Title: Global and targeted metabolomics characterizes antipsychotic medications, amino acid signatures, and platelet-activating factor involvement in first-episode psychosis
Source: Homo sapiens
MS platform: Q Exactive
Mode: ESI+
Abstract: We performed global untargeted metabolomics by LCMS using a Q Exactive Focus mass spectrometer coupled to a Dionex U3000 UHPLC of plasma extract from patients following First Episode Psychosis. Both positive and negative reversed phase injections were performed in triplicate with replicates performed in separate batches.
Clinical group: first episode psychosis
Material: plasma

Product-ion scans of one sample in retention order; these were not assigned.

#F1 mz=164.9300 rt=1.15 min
55.0247 2
56.9652 13
57.0703 4
62.9819 89
63.0356 2
75.9497 3
154.0704 3
164.9301 100

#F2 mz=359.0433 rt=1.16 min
62.9820 16
91.9233 2
96.9219 24
106.9504 1
112.8957 5
132.0035 8
138.0535 2
146.0187 2
175.0452 2
199.9912 6
204.0241 8
226.0070 2
232.8968 10
255.0323 3
257.0489 5
269.0486 22
301.0387 5
359.0437 100

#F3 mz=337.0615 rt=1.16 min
50.0005 1
62.9820 7
80.9479 18
82.9450 10
90.9767 2
132.0035 15
138.0524 2
146.0186 3
175.0448 6
203.0769 5
204.0249 7
261.0467 2
279.0574 6
280.0902 2
337.0620 100

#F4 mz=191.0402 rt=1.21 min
50.0016 1
53.9580 1
55.9095 2
62.9820 9
80.9477 4
91.9239 2
93.1297 2
134.0192 4
173.0297 13
174.0337 2
191.0404 100

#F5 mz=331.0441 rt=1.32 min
56.9651 100
71.9518 4
72.9598 3
199.0758 3
225.0547 3
243.0658 7
287.0547 12
305.0662 4
306.0630 2

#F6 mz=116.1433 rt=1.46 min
53.0025 4
56.9651 13
70.0652 100
71.0685 6
116.1432 10

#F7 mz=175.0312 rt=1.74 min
55.9347 11
56.9651 100
57.0702 3
58.0654 2
70.0652 4
84.9596 18
97.0076 19
100.9907 2
102.9701 7
119.0016 8
120.9806 2
125.0024 3
153.0140 2
165.0066 8

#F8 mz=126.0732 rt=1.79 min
56.9651 100
71.9520 12
84.9597 66
93.0367 11
102.9702 25
120.9809 14

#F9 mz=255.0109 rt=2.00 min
51.0235 3
56.9650 100
69.0026 2
73.9911 3
77.1055 2
84.9593 3
108.0513 3
231.9946 29
250.0054 32

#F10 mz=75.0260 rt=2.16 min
53.9978 10
56.9650 100
57.0337 8
58.0290 21
62.9896 10
64.9555 9
69.0267 11
75.0261 22

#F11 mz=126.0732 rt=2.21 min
56.9651 100
71.9519 9
84.9596 63
93.0366 14
102.9702 21
120.9807 14

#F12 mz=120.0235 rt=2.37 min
56.9651 26
91.0541 11
97.0076 100
120.0236 31

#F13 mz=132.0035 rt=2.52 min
53.0024 4
55.9347 31
56.9650 5
69.0702 3
71.9296 4
72.9371 49
80.0838 3
86.0964 100
87.1003 4
88.0216 6
90.9032 6
90.9476 26
97.0076 47
99.0033 15
108.9580 4
113.9636 5
122.0196 29

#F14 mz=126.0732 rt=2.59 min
56.9651 100
71.9519 12
84.9597 68
93.0367 15
102.9703 26
120.9808 14

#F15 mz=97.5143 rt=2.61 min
55.9347 64
56.9425 5
56.9651 100
72.9371 43
87.0040 4
90.9476 20

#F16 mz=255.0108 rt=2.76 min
50.0157 2
51.0233 6
56.9651 100
57.0701 3
73.9915 6
82.0817 2
95.0492 4
206.8048 3
231.9948 29
250.0050 29

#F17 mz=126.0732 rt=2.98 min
56.9651 100
71.9519 15
75.0261 2
84.9597 65
93.0366 13
102.9702 22
120.9809 14

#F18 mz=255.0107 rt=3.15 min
50.0154 3
51.0233 5
53.0390 3
55.9348 3
56.9651 100
73.9911 7
103.1026 3
117.0209 3
158.0272 3
231.9951 43
250.0059 40
255.0105 4

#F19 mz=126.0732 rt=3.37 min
56.9651 100
71.9520 11
79.0211 2
84.9597 70
93.0367 17
102.9702 24
120.9808 14

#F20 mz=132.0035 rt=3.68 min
55.9347 79
56.9650 14
71.9293 15
72.9371 99
78.9972 9
86.0964 61
88.0214 8
90.9032 7
90.9477 81
97.0075 100
99.0033 39
108.9581 11
113.9636 11
122.0192 60
125.9613 9

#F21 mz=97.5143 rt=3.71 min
55.9347 62
56.9426 6
56.9651 100
71.9402 4
72.9372 45
90.9476 20

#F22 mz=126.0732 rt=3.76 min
56.9651 100
71.9519 13
75.0261 3
84.9596 68
93.0366 20
102.9702 22
120.9808 12

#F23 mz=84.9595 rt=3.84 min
53.0025 5
56.9651 100
71.9520 18
79.0008 4
84.9597 22

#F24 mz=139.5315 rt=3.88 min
53.9394 4
55.0420 2
56.9651 79
57.9350 4
58.0654 2
62.9465 3
63.9425 55
67.0290 2
70.9419 3
74.0965 44
80.9451 8
114.0884 3
115.9696 7
116.9660 100
135.0660 4
137.0286 4

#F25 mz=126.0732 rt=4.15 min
56.9651 100
71.9519 12
75.0261 3
79.0210 2
84.9596 70
93.0366 20
102.9702 23
120.9808 15

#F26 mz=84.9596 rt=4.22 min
53.0025 3
56.9651 100
71.9519 12
84.9597 18

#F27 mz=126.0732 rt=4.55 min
56.9651 100
71.9519 10
75.0261 4
79.0209 4
84.9597 80
93.0366 36
102.9702 25
120.9808 17

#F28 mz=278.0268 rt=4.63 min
56.9651 100
219.9314 5
231.9948 50
236.0715 9
250.0053 44
255.0102 7

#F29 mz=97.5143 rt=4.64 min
55.9347 35
56.9651 100
72.9371 32
87.0037 3
90.9477 14

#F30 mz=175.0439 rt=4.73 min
55.9348 19
56.9651 100
57.0702 8
85.0473 4
97.0077 27
114.8763 3
125.0026 16
146.0408 5
158.0036 4

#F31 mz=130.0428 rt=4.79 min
53.0025 13
55.9347 54
56.9650 6
57.0701 13
60.9579 21
67.0544 3
71.9294 16
72.9371 30
74.0966 4
87.0041 6
88.9525 14
90.9478 30
97.0076 100
108.9577 5
111.0203 3
113.9635 24
120.0229 5
125.9611 6

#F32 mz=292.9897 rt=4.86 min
55.9347 4
56.9651 100
83.9758 4
95.0497 2
132.0657 4
160.0608 4
169.0477 2
178.0176 14
180.0327 11
196.0284 22
198.0434 20
208.0285 3
224.0226 20
226.0374 3
287.9841 33

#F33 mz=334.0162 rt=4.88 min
56.9651 100
83.9759 9
178.0173 7
180.0335 10
196.0281 12
198.0438 27
224.0227 20
287.9845 34
305.9957 10
311.0012 8

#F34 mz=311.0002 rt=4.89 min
56.9651 100
83.9758 4
178.0175 11
180.0332 11
196.0281 19
198.0441 18
208.0285 2
224.0226 19
242.0335 5
269.9744 5
287.9849 39
288.0150 2
288.9885 2
305.9956 15
311.0037 13

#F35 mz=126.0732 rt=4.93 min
56.9651 100
71.9519 13
75.0260 5
79.0211 3
84.9596 73
93.0366 34
102.9702 22
120.9807 10

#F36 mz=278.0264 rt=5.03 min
56.9650 100
71.0729 4
73.9915 6
90.1212 4
146.8990 4
149.0237 5
190.1821 4
231.9947 67
232.9935 4
236.0721 21
250.0053 54
251.0079 5
255.0116 10
273.0218 5

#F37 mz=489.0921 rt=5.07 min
62.9820 7
224.8325 3
231.9243 3
421.1051 100
422.1100 12
489.0931 18

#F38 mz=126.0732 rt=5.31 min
56.9650 100
71.9519 13
75.0259 5
79.0210 4
84.9596 76
93.0366 38
102.9702 23
120.9808 13
126.0734 3

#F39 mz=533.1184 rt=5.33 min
74.9351 6
81.1084 6
94.9717 5
103.8783 6
180.0478 7
288.1742 7
465.1313 100
466.1333 14
473.1140 8
533.1204 24

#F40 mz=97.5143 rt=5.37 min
55.9347 26
56.9651 100
72.9371 18
90.9477 8

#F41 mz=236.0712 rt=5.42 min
56.9651 100
60.9011 5
91.9214 7
91.9267 6
111.1080 6
155.0326 6
215.1060 6
231.9949 29
232.2739 6
236.0722 11

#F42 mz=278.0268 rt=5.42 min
56.9650 100
58.9863 3
73.9911 6
174.0421 4
231.9950 43
236.0723 7
250.0052 45
255.0109 15
273.0224 5

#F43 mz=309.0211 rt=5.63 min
56.9651 100
181.0173 21
183.0326 5
184.0039 25
199.0277 99
200.0305 6
201.0430 13
217.0384 19
262.9893 54
280.9997 56
281.0274 4
282.0018 4
286.0059 17
299.0104 5
304.0162 15

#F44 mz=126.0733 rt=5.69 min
56.9651 100
71.9519 10
75.0261 8
79.0209 4
84.9596 70
93.0366 48
102.9702 22
120.9808 15
126.0736 2

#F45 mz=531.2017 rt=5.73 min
59.0219 3
62.9818 6
103.0389 14
103.0763 2
339.7564 2
473.1961 7
531.2024 100

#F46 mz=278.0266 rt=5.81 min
56.9651 100
64.0479 3
73.9914 6
95.9621 4
231.9953 37
236.0712 18
250.0060 50
255.0122 6
273.9700 5

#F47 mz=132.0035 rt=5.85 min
53.0024 21
55.9347 57
56.0746 12
56.9651 30
72.9372 88
75.0181 12
86.0961 21
97.0078 100
99.0031 21
122.0193 30

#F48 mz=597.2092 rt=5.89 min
62.9819 32
71.9206 4
77.9688 9
91.9260 5
103.9844 10
107.0077 5
118.0366 4
118.9716 28
162.9979 4
207.1989 4
597.2112 100

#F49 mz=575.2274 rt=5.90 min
59.0538 3
62.9820 14
63.9140 3
91.9236 15
99.8763 2
101.0174 3
103.0390 7
257.0448 3
298.3181 3
575.2283 100

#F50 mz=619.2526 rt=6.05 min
62.9819 11
64.9868 5
80.9405 5
103.0392 9
117.0270 4
118.9716 7
619.2535 100

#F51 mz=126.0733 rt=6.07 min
56.9651 100
71.9519 12
75.0262 8
79.0210 4
84.9596 75
93.0366 58
102.9702 21
120.9808 8
126.0732 3

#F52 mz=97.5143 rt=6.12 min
55.9347 25
56.0496 2
56.9651 100
72.9371 18
90.9476 6

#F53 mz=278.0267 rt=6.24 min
52.9510 2
56.9651 100
60.0752 2
73.9914 6
231.9951 31
236.0706 11
250.0060 40
251.0073 3
255.0112 5

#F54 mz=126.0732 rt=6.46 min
56.9651 100
71.9520 8
75.0261 11
79.0211 8
84.9597 76
93.0366 84
94.0359 2
95.0160 4
102.9701 24
120.9809 9
126.0732 5

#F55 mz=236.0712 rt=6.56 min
55.0450 5
56.9651 100
73.9914 9
74.8791 6
201.0562 6
231.9955 14
236.0711 10

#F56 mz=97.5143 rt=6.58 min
55.9347 16
56.9651 100
72.9372 12
90.9477 8

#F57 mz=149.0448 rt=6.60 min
50.0156 23
62.9898 23
63.9424 20
65.0387 21
67.9347 17
75.0262 16
79.0210 69
81.0004 62
91.0573 100
93.0367 79
95.0161 21
96.9954 24
97.0078 32
99.0023 16
116.9661 59
122.0190 23
144.8483 17
149.0450 27

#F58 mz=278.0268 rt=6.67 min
56.9651 100
58.0788 3
62.0765 2
73.9916 3
213.9859 3
231.9952 41
232.9977 3
236.0727 8
250.0054 40
251.0116 2
255.0100 5

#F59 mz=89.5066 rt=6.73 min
55.9347 48
56.9650 100
72.9371 36
81.1099 4

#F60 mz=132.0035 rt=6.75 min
55.9346 42
56.9650 80
62.9293 8
72.9372 59
86.0964 26
88.0216 8
90.9033 6
90.9477 37
93.0368 9
97.0077 100
99.0031 32
108.9585 5
113.9637 9
122.0194 61

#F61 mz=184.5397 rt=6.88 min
53.0025 44
55.0545 100
55.0596 36
56.9651 56
57.0703 69
69.0700 49
179.0182 41

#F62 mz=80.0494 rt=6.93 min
53.0026 20
56.9651 100
63.9978 5
80.0496 14

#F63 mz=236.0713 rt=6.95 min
56.9650 100
92.9843 5
231.9946 28
236.0708 12

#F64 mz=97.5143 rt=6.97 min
55.9347 19
56.9651 100
72.9370 14
90.9477 7

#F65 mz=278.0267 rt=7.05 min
51.0233 4
56.9651 100
73.9912 6
231.9952 41
232.9969 3
236.0718 19
250.0057 46
255.0101 7

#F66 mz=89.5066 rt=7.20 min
55.7615 3
55.9347 26
56.6649 3
56.9651 100
58.8812 3
72.9371 24
80.5102 3

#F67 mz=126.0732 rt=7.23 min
56.9651 100
71.9519 10
84.9597 65
93.0366 13
102.9703 23
120.9808 14

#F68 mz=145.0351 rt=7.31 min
55.0546 5
55.9346 4
56.9651 43
60.0447 5
62.9292 83
78.9971 7
84.9597 28
84.9642 3
88.0757 7
97.0076 100
99.0030 4
99.0806 4
102.9700 6
121.9659 40
122.0192 86

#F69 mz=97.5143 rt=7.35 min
55.9347 13
56.9651 100
72.9372 12
90.9476 2

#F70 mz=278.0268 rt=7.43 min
54.9617 2
56.9650 100
73.9913 5
91.9219 5
99.0434 3
104.9461 3
115.0279 3
122.9087 3
191.1086 3
227.1974 3
231.9945 45
236.0709 13
250.0059 57
255.0110 5

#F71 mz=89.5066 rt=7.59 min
55.9347 62
56.9651 100
57.9351 5
72.9371 32

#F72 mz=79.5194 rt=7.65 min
53.0025 19
53.2429 3
56.9651 100
57.3319 3
61.8433 3
63.5671 4
63.9978 6
74.2296 3
74.7921 3

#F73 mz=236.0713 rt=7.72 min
55.9347 6
56.9651 100
212.1079 5
231.9954 21
236.0710 9

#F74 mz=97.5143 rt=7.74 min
55.9347 17
56.9651 100
72.9369 15
90.9477 8
